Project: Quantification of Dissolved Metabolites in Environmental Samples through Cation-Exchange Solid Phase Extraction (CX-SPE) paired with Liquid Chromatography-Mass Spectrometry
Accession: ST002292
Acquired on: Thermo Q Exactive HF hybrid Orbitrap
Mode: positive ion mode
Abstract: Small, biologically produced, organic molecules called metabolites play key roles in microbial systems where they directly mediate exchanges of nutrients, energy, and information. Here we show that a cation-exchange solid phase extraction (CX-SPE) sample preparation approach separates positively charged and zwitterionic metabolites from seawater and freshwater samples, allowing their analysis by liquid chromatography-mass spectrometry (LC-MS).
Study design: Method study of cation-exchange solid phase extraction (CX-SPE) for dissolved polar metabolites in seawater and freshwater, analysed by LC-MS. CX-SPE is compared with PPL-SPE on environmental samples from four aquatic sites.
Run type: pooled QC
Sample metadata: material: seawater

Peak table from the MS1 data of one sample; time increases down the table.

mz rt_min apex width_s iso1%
137.984 21.18 2.2e4 141 -
164.067 21.18 1.6e4 98 -
212.075 21.20 3.5e4 8 -
202.934 21.20 2.7e4 194 -
121.967 21.20 2.0e4 132 -
328.844 21.20 1.9e4 130 -
88.022 21.28 1.6e4 247 -
464.884 21.30 1.8e4 151 -
340.883 21.32 6.7e4 152 -
226.905 21.32 4.1e4 175 -
294.952 21.32 3.3e4 381 -
438.843 21.32 2.9e4 104 -
297.961 21.32 2.6e4 287 -
244.906 21.32 2.1e4 152 -
139.123 21.33 1.0e5 233 -
250.892 21.33 5.2e4 193 -
292.877 21.33 4.4e4 150 -
380.901 21.35 3.2e4 84 -
162.929 21.35 2.9e4 143 -
268.894 21.35 2.5e4 96 -
232.912 21.35 2.3e4 135 -
176.140 21.35 1.6e4 23 -
294.874 21.35 1.6e4 80 -
270.885 21.36 1.1e5 213 -
202.922 21.36 4.9e4 148 -
374.904 21.38 4.8e4 226 -
362.024 21.38 3.1e4 232 -
318.901 21.40 5.4e4 164 -
296.918 21.40 4.7e4 176 -
180.045 21.40 4.0e4 214 -
446.847 21.40 2.1e4 108 -
474.269 21.40 1.6e4 16 -
270.909 21.41 2.1e4 113 -
174.001 21.41 1.8e4 266 -
380.875 21.45 2.9e4 127 -
140.972 21.45 1.8e4 247 -
222.951 21.46 2.0e4 21 -
96.958 21.46 1.9e4 140 -
139.018 21.48 1.3e5 383 -
97.992 21.48 1.1e5 301 -
290.885 21.48 2.8e4 150 -
184.920 21.48 2.7e4 222 -
402.883 21.50 3.5e4 151 -
141.102 21.53 1.1e5 5 -
123.092 21.53 1.0e5 5 -
195.124 21.53 8.4e4 6 -
139.087 21.53 7.9e4 4 -
143.118 21.53 5.3e4 7 -
190.061 21.53 2.0e4 11 -
